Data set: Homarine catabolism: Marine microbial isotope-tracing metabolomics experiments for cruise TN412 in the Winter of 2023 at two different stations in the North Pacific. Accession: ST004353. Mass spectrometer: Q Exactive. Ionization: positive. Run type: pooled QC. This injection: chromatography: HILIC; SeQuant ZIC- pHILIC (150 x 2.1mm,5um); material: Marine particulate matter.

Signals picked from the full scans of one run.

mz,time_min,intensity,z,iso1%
101.071,2.40,3.9e5,-,-
96.045,2.54,1.3e6,-,-
118.065,2.62,9.8e5,-,-
98.072,2.65,1.3e6,-,-
73.077,2.65,6.5e5,-,-
101.071,2.65,4.6e5,-,-
140.082,2.65,3.2e5,-,-
114.092,2.71,4.8e5,-,-
83.061,2.74,1.1e6,-,-
123.055,2.77,1.5e6,1,7
74.097,2.88,7.4e5,-,-
118.065,2.95,1.0e6,-,-
96.089,3.01,3.9e5,-,-
148.097,3.16,1.6e6,1,6
114.092,3.16,5.0e5,-,-
83.061,3.18,8.4e5,-,-
130.086,3.21,2.1e6,1,7
118.065,3.40,9.8e5,-,-
98.072,3.47,1.1e6,-,-
73.077,3.47,5.0e5,-,-
101.071,3.47,3.2e5,-,-
284.170,3.56,3.9e5,1,14
272.970,3.59,5.4e5,-,-
134.081,3.62,3.2e5,1,7
112.112,3.68,5.7e7,1,8
83.061,3.70,1.2e6,1,5
265.003,3.70,4.2e5,-,-
252.109,3.86,6.5e5,1,12
150.112,3.99,9.3e5,1,7
83.061,3.99,5.9e5,-,-
121.040,4.03,5.5e5,1,8
139.050,4.05,3.4e5,1,9
83.061,4.19,1.3e6,-,-
98.072,4.19,8.5e5,-,-
73.077,4.19,4.9e5,-,-
112.087,4.19,3.4e5,3,13
101.071,4.19,3.0e5,-,-
88.076,4.31,5.1e5,-,-
112.087,4.38,4.4e5,-,-
112.087,4.51,4.6e5,-,-
122.071,4.51,3.4e5,-,-
97.076,4.51,3.2e5,-,-
98.072,4.54,5.9e5,-,-
73.077,4.54,4.1e5,-,-
124.039,4.68,3.5e6,1,8
120.102,4.71,3.5e5,-,-
83.061,4.77,1.2e6,-,-
98.072,4.77,8.3e5,-,-
114.092,4.78,4.6e5,-,-
104.071,4.89,6.9e5,-,-
214.064,4.91,7.5e5,1,10
98.072,4.94,1.6e6,-,-
73.077,4.94,9.1e5,-,-
112.087,4.94,6.8e5,-,-
101.071,4.94,6.7e5,-,-
140.082,4.94,4.3e5,-,-
97.076,4.94,3.4e5,-,-
137.082,4.94,3.2e5,-,-
269.107,5.07,4.5e5,-,-
83.061,5.10,9.1e5,-,-
268.104,5.13,4.1e6,-,-
338.342,5.21,1.1e6,-,-
96.089,5.26,4.0e5,-,-
136.062,5.35,7.1e6,1,7
137.059,5.35,4.8e5,1,13
88.076,5.37,3.2e5,-,-
98.072,5.38,1.8e6,-,-
73.077,5.38,1.0e6,-,-
101.071,5.38,6.2e5,-,-
97.076,5.38,3.4e5,-,-
112.087,5.40,6.3e5,-,-
140.082,5.40,3.1e5,-,-
83.061,5.44,9.8e5,-,-
88.076,5.56,3.6e5,-,-
118.065,5.64,1.1e6,-,-
276.196,5.67,8.2e5,1,21
107.967,5.78,1.0e6,-,-
85.077,5.87,3.9e5,-,-
96.089,5.89,3.9e5,-,-
145.072,6.01,2.1e6,-,-
98.072,6.05,1.6e6,-,-
73.077,6.05,1.2e6,-,-
112.087,6.05,7.6e5,-,-
101.071,6.05,7.5e5,-,-
124.087,6.05,5.2e5,-,-
97.076,6.05,4.5e5,-,-
140.082,6.05,4.4e5,-,-
110.072,6.05,4.1e5,-,-
94.046,6.05,3.5e5,-,-
122.071,6.05,3.4e5,-,-
154.053,6.07,6.9e5,-,-
92.037,6.13,9.7e5,-,-
134.118,6.14,3.4e5,1,10
114.092,6.19,4.8e5,-,-
83.061,6.24,9.1e5,-,-
95.086,6.25,5.2e6,1,8
98.072,6.25,1.2e6,-,-
73.077,6.25,3.4e5,-,-
101.083,6.31,5.6e5,-,-
204.129,6.31,5.5e5,-,-
